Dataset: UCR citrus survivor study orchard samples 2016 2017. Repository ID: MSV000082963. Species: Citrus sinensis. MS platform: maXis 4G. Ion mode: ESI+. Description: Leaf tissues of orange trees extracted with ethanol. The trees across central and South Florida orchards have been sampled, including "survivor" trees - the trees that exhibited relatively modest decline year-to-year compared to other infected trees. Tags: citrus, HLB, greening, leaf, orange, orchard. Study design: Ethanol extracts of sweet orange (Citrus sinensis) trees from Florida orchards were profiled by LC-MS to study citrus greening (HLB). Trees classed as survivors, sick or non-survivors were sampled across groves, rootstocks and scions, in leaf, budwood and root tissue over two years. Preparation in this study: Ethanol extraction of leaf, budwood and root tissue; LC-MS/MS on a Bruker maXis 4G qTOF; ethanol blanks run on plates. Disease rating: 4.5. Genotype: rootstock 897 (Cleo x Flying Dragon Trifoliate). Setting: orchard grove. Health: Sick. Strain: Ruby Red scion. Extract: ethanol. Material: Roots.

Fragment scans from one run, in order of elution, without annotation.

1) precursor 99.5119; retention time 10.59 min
97.0147 / 100
98.0043 / 21
99.5118 / 93

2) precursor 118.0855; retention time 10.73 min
103.9572 / 8
118.0853 / 100

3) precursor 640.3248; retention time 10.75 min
107.0838 / 4
121.0263 / 6
150.0553 / 6
161.1302 / 4
163.1476 / 4
166.0502 / 48
167.0538 / 4
170.9781 / 2
175.0374 / 6
187.0408 / 3
189.1466 / 2
203.0692 / 41
204.0733 / 3
206.1530 / 5
219.1244 / 2
234.1123 / 4
246.0838 / 2
266.1538 / 2
284.1586 / 2
328.1881 / 11
329.1927 / 3
396.2531 / 56
397.2544 / 11
398.2606 / 4
467.8168 / 2
476.1923 / 2
640.3274 / 100

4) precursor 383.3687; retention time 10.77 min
85.1016 / 23
97.1019 / 19
105.0743 / 11
111.1156 / 13
116.9846 / 13
130.0765 / 13
135.1168 / 26
154.9388 / 15
161.1374 / 11
163.1477 / 14
166.1673 / 12
171.9586 / 11
175.1500 / 11
195.0388 / 14
217.2047 / 11
220.0275 / 11
253.1255 / 21
297.1053 / 12
298.3057 / 11
300.8372 / 12
308.9208 / 16
313.1464 / 25
313.2799 / 11
331.0789 / 15
338.3138 / 11
354.2099 / 14
375.2226 / 18
383.3678 / 100

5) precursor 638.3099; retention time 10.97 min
107.0845 / 11
148.9485 / 12
151.9683 / 10
161.1313 / 22
162.1022 / 9
165.9411 / 18
183.0784 / 9
187.0747 / 27
188.0824 / 9
203.0703 / 69
204.0710 / 16
204.9253 / 10
216.0995 / 12
217.0371 / 9
232.0941 / 50
280.1302 / 9
335.7169 / 10
347.0400 / 8
347.1727 / 8
357.0421 / 10
394.1873 / 10
394.2367 / 49
395.2443 / 15
494.0998 / 14
536.5955 / 10
603.5927 / 12
612.5134 / 10
638.3094 / 100

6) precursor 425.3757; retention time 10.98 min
81.0553 / 12
81.0707 / 12
107.0856 / 25
134.0514 / 12
135.1192 / 23
140.0671 / 16
173.1302 / 12
189.1619 / 18
193.1935 / 22
199.1421 / 12
201.1608 / 14
208.9142 / 13
217.1992 / 25
219.1715 / 19
219.2043 / 25
235.1774 / 12
244.0872 / 13
256.1788 / 14
257.1854 / 12
259.2412 / 13
270.0783 / 19
301.2503 / 12
316.7759 / 13
327.7114 / 14
370.2680 / 16
423.3702 / 13
423.3946 / 15
425.3810 / 100

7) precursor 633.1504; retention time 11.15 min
103.0258 / 3
212.0464 / 3
223.0668 / 3
225.0669 / 2
248.1448 / 2
250.1554 / 6
285.0146 / 4
301.0585 / 3
310.0696 / 3
310.1082 / 12
311.2029 / 3
324.0858 / 3
337.1582 / 3
338.1009 / 22
339.1034 / 6
340.0708 / 3
340.1155 / 4
356.0669 / 2
357.0733 / 4
358.0669 / 2
369.8555 / 2
373.0966 / 6
587.2573 / 17
588.2469 / 6
589.1741 / 2
589.2633 / 5
590.2607 / 2
633.1506 / 100

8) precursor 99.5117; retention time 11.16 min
88.0033 / 87
88.9986 / 94
97.0092 / 100
97.1179 / 36

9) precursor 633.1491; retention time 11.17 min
80.0243 / 4
150.0414 / 3
222.9044 / 3
225.0344 / 3
226.0365 / 3
236.1329 / 3
242.0481 / 4
250.1545 / 3
252.1752 / 6
258.2312 / 3
267.0495 / 5
297.0945 / 5
301.0519 / 4
310.1007 / 6
324.1034 / 3
324.2888 / 3
338.1049 / 15
339.1047 / 5
359.0329 / 4
372.0988 / 4
373.1023 / 12
520.2501 / 3
557.2124 / 4
587.2515 / 16
589.2703 / 13
590.2722 / 6
622.1111 / 4
633.1487 / 100

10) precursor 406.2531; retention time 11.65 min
83.0834 / 28
85.0266 / 23
127.0389 / 34
145.0489 / 26
148.0037 / 23
158.0507 / 13
161.1332 / 15
182.0141 / 12
187.0191 / 12
209.0059 / 13
220.0101 / 13
254.9952 / 13
258.0700 / 12
310.8465 / 19
384.2444 / 26
384.6997 / 14
385.7435 / 100
385.9929 / 15
386.2393 / 46
386.7332 / 44
387.2416 / 18
387.4648 / 12
394.7436 / 94
395.2167 / 13
395.2478 / 45
395.7466 / 22
397.2147 / 17
404.2068 / 13

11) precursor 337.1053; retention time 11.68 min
87.0439 / 12
109.1016 / 4
151.9363 / 10
162.9035 / 9
198.1816 / 8
212.0831 / 6
235.1518 / 7
248.9402 / 4
263.8387 / 7
296.2378 / 9
305.0783 / 5
320.0805 / 6
331.8860 / 7
335.1745 / 5
335.2444 / 9
337.1025 / 100

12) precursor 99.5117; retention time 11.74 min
88.0060 / 74
89.0005 / 39
97.0100 / 100
98.0039 / 39
